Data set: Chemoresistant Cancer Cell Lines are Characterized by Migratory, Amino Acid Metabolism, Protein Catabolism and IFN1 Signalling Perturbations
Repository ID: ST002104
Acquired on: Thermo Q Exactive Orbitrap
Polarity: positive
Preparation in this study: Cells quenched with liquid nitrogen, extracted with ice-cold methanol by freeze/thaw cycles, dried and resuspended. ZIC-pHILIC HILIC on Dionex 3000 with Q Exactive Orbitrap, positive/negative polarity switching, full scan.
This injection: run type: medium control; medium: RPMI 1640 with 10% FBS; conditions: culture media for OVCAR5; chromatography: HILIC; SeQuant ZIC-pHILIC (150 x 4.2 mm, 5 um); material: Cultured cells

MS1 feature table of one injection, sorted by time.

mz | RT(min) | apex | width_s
215.0353 | 5.88 | 1.5e6 | 58
235.8882 | 5.88 | 7.0e5 | 12
376.2591 | 5.88 | 6.1e5 | 25
145.0082 | 5.89 | 1.9e6 | 7
146.9577 | 5.89 | 1.8e6 | 10
91.0542 | 5.89 | 1.1e6 | 5
233.8694 | 5.89 | 9.1e5 | 13
235.9321 | 5.89 | 7.5e5 | 9
249.1847 | 5.89 | 5.1e5 | 12
287.8146 | 5.89 | 5.0e5 | 11
285.8159 | 5.91 | 2.5e6 | 112
331.1087 | 5.91 | 5.5e5 | 16
147.0284 | 5.92 | 8.3e5 | 36
409.2924 | 5.92 | 6.0e5 | 15
114.0874 | 5.92 | 5.6e5 | 9
144.9653 | 5.94 | 3.0e6 | 16
146.9613 | 5.94 | 1.1e6 | 6
222.1228 | 5.94 | 5.9e5 | 8
294.1545 | 5.96 | 1.2e6 | 20
333.8110 | 5.96 | 7.8e5 | 55
337.1018 | 5.96 | 6.4e5 | 39
195.1228 | 5.96 | 5.5e5 | 12
190.1075 | 5.97 | 5.2e5 | 6
106.9570 | 5.97 | 4.7e5 | 9
301.0355 | 5.99 | 1.6e6 | 26
217.0333 | 5.99 | 6.7e5 | 52
221.0345 | 5.99 | 5.8e5 | 11
316.1365 | 5.99 | 5.4e5 | 6
329.8448 | 6.00 | 5.4e5 | 18
144.9726 | 6.03 | 3.3e6 | 15
412.7829 | 6.03 | 2.1e6 | 88
422.7437 | 6.03 | 6.8e5 | 28
146.9350 | 6.03 | 6.7e5 | 39
90.0914 | 6.03 | 6.1e5 | 14
424.7418 | 6.03 | 5.0e5 | 12
144.9657 | 6.05 | 2.8e6 | 7
146.9632 | 6.05 | 1.2e6 | 11
242.7921 | 6.05 | 1.1e6 | 75
168.0687 | 6.05 | 8.7e5 | 13
246.8761 | 6.05 | 8.7e5 | 55
303.0337 | 6.05 | 7.8e5 | 44
220.1069 | 6.05 | 5.6e5 | 7
335.8092 | 6.05 | 4.8e5 | 7
331.7240 | 6.06 | 7.4e5 | 40
331.8131 | 6.06 | 6.0e5 | 7
810.5969 | 6.08 | 5.2e5 | 4
103.9515 | 6.08 | 5.1e5 | 5
647.5583 | 6.08 | 5.1e5 | 14
145.0056 | 6.11 | 2.9e6 | 4
245.0951 | 6.11 | 5.4e5 | 10
287.8150 | 6.12 | 5.3e5 | 9
199.0911 | 6.12 | 5.1e5 | 5
357.0659 | 6.12 | 5.0e5 | 9
324.8057 | 6.14 | 7.6e5 | 7
382.3007 | 6.18 | 6.9e5 | 35
619.5259 | 6.18 | 4.8e5 | 15
146.9853 | 6.20 | 2.7e6 | 21
91.0540 | 6.20 | 7.1e5 | 8
358.0911 | 6.20 | 6.9e5 | 41
146.9959 | 6.23 | 1.2e6 | 38
145.0301 | 6.24 | 1.1e6 | 33
370.7522 | 6.26 | 1.5e6 | 74
203.1641 | 6.27 | 2.2e6 | 59
356.0666 | 6.27 | 1.5e6 | 45
392.2874 | 6.27 | 6.7e5 | 53
144.9607 | 6.29 | 1.9e6 | 11
146.9641 | 6.29 | 6.4e5 | 12
523.3593 | 6.29 | 5.4e5 | 16
194.1175 | 6.29 | 5.3e5 | 9
91.0542 | 6.30 | 5.8e5 | 16
329.7258 | 6.30 | 4.9e5 | 25
356.2793 | 6.32 | 7.5e5 | 17
287.8149 | 6.32 | 4.7e5 | 10
90.0914 | 6.35 | 5.5e5 | 22
233.9391 | 6.37 | 8.6e5 | 14
168.0686 | 6.37 | 4.8e5 | 5
144.9383 | 6.38 | 1.2e6 | 48
461.6843 | 6.38 | 1.1e6 | 65
329.8450 | 6.38 | 5.8e5 | 48
245.0952 | 6.38 | 4.9e5 | 13
376.2594 | 6.38 | 4.6e5 | 13
144.9666 | 6.40 | 1.2e6 | 7
223.0964 | 6.40 | 6.1e5 | 43
186.1572 | 6.40 | 5.7e5 | 34
424.7415 | 6.40 | 5.1e5 | 12
146.9681 | 6.44 | 1.3e6 | 8
377.0449 | 6.44 | 5.4e5 | 29
249.1849 | 6.44 | 5.2e5 | 29
221.1942 | 6.44 | 4.7e5 | 10
279.1590 | 6.46 | 7.9e5 | 26
353.1348 | 6.47 | 1.1e6 | 25
316.2843 | 6.49 | 5.3e5 | 43
145.0043 | 6.50 | 2.9e6 | 7
144.9634 | 6.50 | 2.5e6 | 5
147.0022 | 6.50 | 1.3e6 | 11
144.9575 | 6.50 | 1.0e6 | 16
359.3156 | 6.52 | 6.2e5 | 13
508.7060 | 6.55 | 1.7e6 | 72
220.1907 | 6.56 | 3.3e6 | 60
240.7938 | 6.56 | 7.5e5 | 34
